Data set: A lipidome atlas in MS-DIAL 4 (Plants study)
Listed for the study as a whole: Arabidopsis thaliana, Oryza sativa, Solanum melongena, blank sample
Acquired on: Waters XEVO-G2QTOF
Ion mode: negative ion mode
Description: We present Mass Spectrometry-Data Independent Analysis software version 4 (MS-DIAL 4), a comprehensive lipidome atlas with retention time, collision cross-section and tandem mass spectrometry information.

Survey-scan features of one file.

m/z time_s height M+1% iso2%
925.626 329 3.8e2 - -
697.476 329 3.7e2 - -
928.597 329 3.6e2 - -
914.676 329 3.4e2 - -
673.485 329 2.5e2 - -
908.691 329 4.9e2 - -
926.590 329 3.3e2 - -
824.654 330 4.6e2 - -
910.684 330 4.0e2 - -
865.643 330 3.2e2 - -
886.664 331 5.6e2 - -
493.465 331 3.6e2 - -
693.442 332 5.7e2 - -
1001.718 332 5.0e2 - -
954.663 332 3.3e2 - -
137.036 332 2.9e2 - -
409.406 333 4.8e2 - -
1078.740 333 3.0e2 63 -
1000.737 333 6.0e2 - -
919.674 333 5.6e2 - -
788.661 333 4.5e2 - -
1016.666 333 4.0e2 - -
935.525 333 2.8e2 83 -
854.598 333 2.7e2 - -
148.053 333 5.7e2 - -
886.648 333 5.4e2 - -
187.944 333 3.3e2 - -
928.717 333 4.4e2 - -
694.452 333 4.2e2 - -
896.646 333 3.5e2 - -
918.684 333 3.2e2 - -
124.051 333 2.9e2 - -
697.487 334 4.6e2 - -
1011.575 334 3.9e2 - -
1007.530 334 2.8e2 - -
952.551 334 5.7e2 - -
995.559 335 3.7e2 - -
1077.714 335 3.4e2 - -
221.841 335 3.1e2 - -
322.720 335 2.5e2 - -
975.560 335 6.0e2 - -
200.857 335 2.5e2 - -
981.531 336 5.1e2 - -
978.544 336 4.9e2 - -
1059.721 336 4.4e2 78 -
882.609 336 4.2e2 - -
938.680 336 3.0e2 - -
991.496 337 3.8e2 - -
976.565 337 6.9e2 - -
930.497 337 6.4e2 - -
142.883 337 3.9e2 - -
255.820 337 3.4e2 - -
996.589 337 3.2e2 - -
979.540 338 3.9e2 - -
102.933 338 3.0e2 - -
320.717 338 2.9e2 - -
859.617 338 2.5e2 - -
830.600 339 3.1e2 - -
800.531 339 2.8e2 - -
976.546 339 2.6e2 - -
199.802 339 3.2e2 - -
827.607 339 2.6e2 - -
672.472 339 7.2e2 - -
715.630 339 4.6e2 - -
148.052 339 3.5e2 - -
704.596 340 7.2e2 - -
676.587 340 6.5e2 - -
706.598 340 3.7e2 - -
801.612 340 2.9e2 - -
485.283 340 2.8e2 - -
670.459 340 2.7e2 - -
968.579 340 4.4e2 - -
956.547 340 4.1e2 - -
219.844 340 3.9e2 - -
144.883 340 3.8e2 - -
124.052 340 3.6e2 - -
722.644 340 3.0e2 - -
702.601 340 6.2e2 - -
137.006 340 3.2e2 - -
257.819 340 2.8e2 - -
226.898 340 2.5e2 - -
698.495 340 2.4e2 - -
677.589 340 2.8e2 - -
255.825 340 2.6e2 - -
731.608 341 4.7e2 - -
136.052 341 3.3e2 - -
156.980 341 2.8e2 - -
809.591 341 2.4e2 - -
696.470 341 7.1e2 - -
106.041 341 3.7e2 - -
828.605 341 7.1e2 - -
134.035 341 4.0e2 - -
694.454 341 3.9e2 - -
1219.807 341 3.8e2 - -
686.623 342 5.4e2 - -
231.932 342 3.8e2 - -
142.879 342 3.0e2 - -
873.631 342 7.0e2 - -
874.621 342 5.5e2 - -
800.583 342 4.4e2 - -
